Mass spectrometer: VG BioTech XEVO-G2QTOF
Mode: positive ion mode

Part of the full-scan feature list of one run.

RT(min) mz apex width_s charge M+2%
7.21 508.228 5.5e2 1 - -
7.21 435.246 1.1e3 2 - -
7.21 171.104 4.9e2 1 - -
7.21 254.088 4.2e2 1 - -
7.22 397.217 6.0e2 2 - -
7.23 112.019 8.6e2 2 - -
7.23 975.494 6.5e2 2 - -
7.23 295.204 4.6e2 1 - -
7.23 515.320 7.7e2 4 - -
7.23 487.289 1.2e3 3 - -
7.23 254.088 5.6e2 1 - -
7.24 976.471 8.2e2 3 - -
7.24 416.229 1.2e3 3 - -
7.24 169.086 6.0e2 6 - -
7.24 435.242 6.8e2 2 - -
7.24 281.151 6.0e2 3 - -
7.25 397.210 5.2e2 1 - -
7.25 508.211 7.4e2 2 - -
7.26 453.253 4.8e2 1 - -
7.27 508.225 5.5e2 2 - -
7.27 437.267 8.8e2 3 - -
7.30 515.322 4.2e2 1 - -
7.31 451.241 5.1e2 1 - -
7.31 451.260 5.3e2 1 - -
7.32 169.084 4.2e2 4 - -
7.32 514.304 5.6e2 1 - -
7.33 283.161 7.4e2 1 - -
7.33 433.242 5.3e2 1 - -
7.33 158.960 5.1e2 1 - -
7.34 514.309 8.7e2 1 - -
7.34 514.326 8.1e2 2 - -
7.35 451.247 5.6e2 2 - -
7.35 265.163 4.8e2 1 - -
7.35 514.317 1.0e3 2 - -
7.36 471.270 4.5e2 1 - -
7.36 499.230 7.6e2 2 - -
7.36 471.277 7.5e2 1 - -
7.36 268.180 6.1e2 1 - -
7.36 184.985 4.9e2 3 - -
7.37 454.263 4.5e2 1 - -
7.37 285.613 4.4e2 1 - -
7.37 169.086 4.6e2 1 - -
7.37 294.192 4.3e2 1 - -
7.38 268.175 6.9e2 1 - -
7.38 472.270 5.2e2 3 1 -
7.38 977.552 6.2e2 1 1 -
7.38 294.187 5.2e2 1 - -
7.38 437.265 5.6e2 2 - -
7.38 285.112 4.1e2 1 - -
7.38 1015.495 5.3e2 1 1 13
7.38 275.628 4.1e2 3 2 -
7.39 284.616 1.2e3 1 - -
7.39 417.240 6.2e2 1 1 -
7.39 169.085 5.4e2 1 - -
7.39 534.343 8.1e2 1 - -
7.39 1015.512 7.4e2 1 1 -
7.39 942.550 4.1e2 1 - -
7.40 312.205 1.1e3 2 - -
7.40 294.194 5.1e2 1 - -
7.40 265.160 7.5e2 3 - -
7.40 941.538 4.8e2 2 - -
7.40 1015.529 4.2e2 1 - -
7.40 268.177 7.7e2 2 - -
7.40 285.612 5.8e2 2 - -
7.41 454.268 8.9e2 3 - -
7.41 158.959 5.1e2 1 - -
7.41 305.126 4.7e2 2 - -
7.41 471.284 8.7e2 1 - -
7.41 184.984 4.8e2 1 - -
7.42 265.155 7.6e2 1 - -
7.43 265.158 6.4e2 1 - -
7.43 245.081 8.7e2 1 - -
7.43 265.163 4.7e2 1 - -
7.44 261.053 7.6e2 1 - -
7.44 245.078 7.8e2 2 1 -
7.44 223.097 8.6e2 1 - -
7.44 488.297 6.7e2 2 - -
7.45 223.101 5.5e2 2 - -
7.45 261.056 4.5e2 1 - -
7.46 267.170 5.3e2 1 - -
7.46 435.254 7.6e2 1 - -
7.46 261.054 5.2e2 1 - -
7.46 184.983 4.4e2 1 - -
7.47 158.964 7.3e2 2 - -
7.49 178.054 5.9e2 1 - -
7.51 111.523 4.7e2 0 - -
7.51 184.985 4.1e2 3 - -
7.53 435.258 5.9e2 1 - -
7.53 453.265 7.2e2 3 - -
7.54 316.284 7.3e2 3 - -
7.55 158.961 6.6e2 12 - -
7.55 177.051 4.6e2 1 - -
7.55 435.252 6.5e2 4 - -
7.56 498.276 5.7e2 1 - -
7.59 496.273 4.7e2 1 - -
7.59 498.267 5.4e2 3 - -
7.61 497.276 1.2e3 0 - -
7.61 209.057 6.4e2 1 - -
7.63 435.254 4.6e2 1 - -
7.63 435.262 4.5e2 1 1 -
7.64 497.265 6.6e2 1 - -
7.64 497.275 5.8e2 1 1 -
7.64 209.060 1.1e3 2 - -
7.66 435.251 1.1e3 2 - -
7.66 158.964 4.7e2 1 - -
7.67 435.261 6.6e2 1 - -
7.67 488.299 7.3e2 2 - -
7.68 90.508 4.5e2 1 - -
7.68 184.985 5.1e2 2 - -
7.70 158.963 4.2e2 1 - -
7.71 184.982 4.9e2 1 - -
7.71 172.169 1.2e3 3 - -
7.73 172.172 7.1e2 0 - -
7.77 469.258 7.2e2 3 1 -
7.78 158.961 6.2e2 9 - -
7.78 433.238 8.8e2 4 - -
7.79 451.236 1.1e3 2 - -
7.79 184.984 5.5e2 5 - -
7.83 111.521 4.9e2 3 - -
7.83 184.987 4.6e2 4 - -
7.86 319.304 1.1e3 3 1 -
7.88 90.505 4.8e2 3 - -
7.89 184.984 4.5e2 1 - -
7.90 142.122 4.2e2 2 - -
7.90 158.961 5.3e2 3 - -
7.90 267.178 4.1e2 1 - -
7.93 275.610 4.9e2 1 - -
7.93 509.216 8.3e2 1 - -
7.93 980.523 6.1e2 1 - -
7.94 516.335 1.1e3 2 - -
7.94 943.565 7.7e2 1 - -
7.94 275.604 7.7e2 1 - -
7.94 958.548 1.1e3 2 - -
7.94 435.257 1.0e3 1 - -
7.94 986.623 6.2e2 1 - -
7.94 296.626 4.9e2 1 - -
7.95 275.611 1.2e3 1 2 -
7.95 958.594 7.0e2 1 - -
7.95 499.231 5.9e2 1 - -
7.95 297.121 6.9e2 1 2 -
7.95 499.734 6.2e2 2 - -
7.95 266.622 4.9e2 1 - -
7.96 435.264 5.8e2 1 - -
7.96 276.604 4.7e2 3 - -
7.96 987.616 6.0e2 3 - -
7.96 499.241 5.9e2 2 2 -
7.96 923.533 5.9e2 2 - -
7.96 735.353 4.4e2 1 1 -
7.96 276.105 4.3e2 1 - -
7.96 963.520 9.4e2 2 - -
7.96 981.516 7.0e2 1 - -
7.96 981.475 5.7e2 1 - -
7.96 510.234 8.9e2 3 - -
7.97 734.371 4.6e2 2 - -
7.97 249.164 4.5e2 3 - -
7.97 417.242 1.3e3 2 - -
7.97 435.248 1.2e3 3 - -
7.97 959.562 9.5e2 2 1 -
7.97 258.632 4.1e2 3 - -
7.97 170.089 1.1e3 3 - -
7.97 986.592 1.0e3 3 - -
7.97 489.301 8.3e2 3 - -
7.97 500.233 4.8e2 2 - -
7.97 924.533 4.1e2 0 - -
7.97 986.607 1.1e3 1 - -
7.97 297.122 4.5e2 1 - -
7.98 493.257 4.9e2 2 - -
7.98 943.560 1.1e3 1 1 -
7.98 981.498 6.1e2 1 - -
7.98 139.988 4.9e2 2 - -
7.99 435.244 6.2e2 2 - -
7.99 963.538 4.0e2 1 - -
7.99 286.191 9.5e2 1 - -
7.99 979.516 8.7e2 1 - -
7.99 987.597 5.0e2 2 1 14
7.99 489.312 5.7e2 1 - -
8.00 986.577 7.1e2 1 - -
8.00 980.522 4.9e2 1 - -
8.00 942.559 8.6e2 1 - -
8.00 158.964 4.5e2 1 - -
8.00 296.117 5.8e2 1 - -
8.00 417.248 4.5e2 1 - -
8.01 267.166 9.0e2 1 - -
8.01 941.553 5.4e2 0 - -
8.02 516.326 5.3e2 1 - -
8.02 437.269 4.5e2 1 - -
8.03 516.336 4.1e2 1 - -
8.04 267.171 5.7e2 1 - -
8.04 453.269 4.0e2 1 1 -
8.05 453.259 4.1e2 1 - -
8.05 158.961 6.1e2 3 - -
8.05 281.251 4.0e2 2 - -
8.07 267.174 4.9e2 1 1 -
8.09 184.984 6.2e2 1 - -
8.10 281.248 4.2e2 1 - -
8.14 450.239 5.0e2 1 - -
8.15 111.521 4.5e2 5 - -
8.15 486.291 7.3e2 1 - -
8.16 283.170 1.1e3 3 - -
8.16 90.504 4.9e2 2 - -
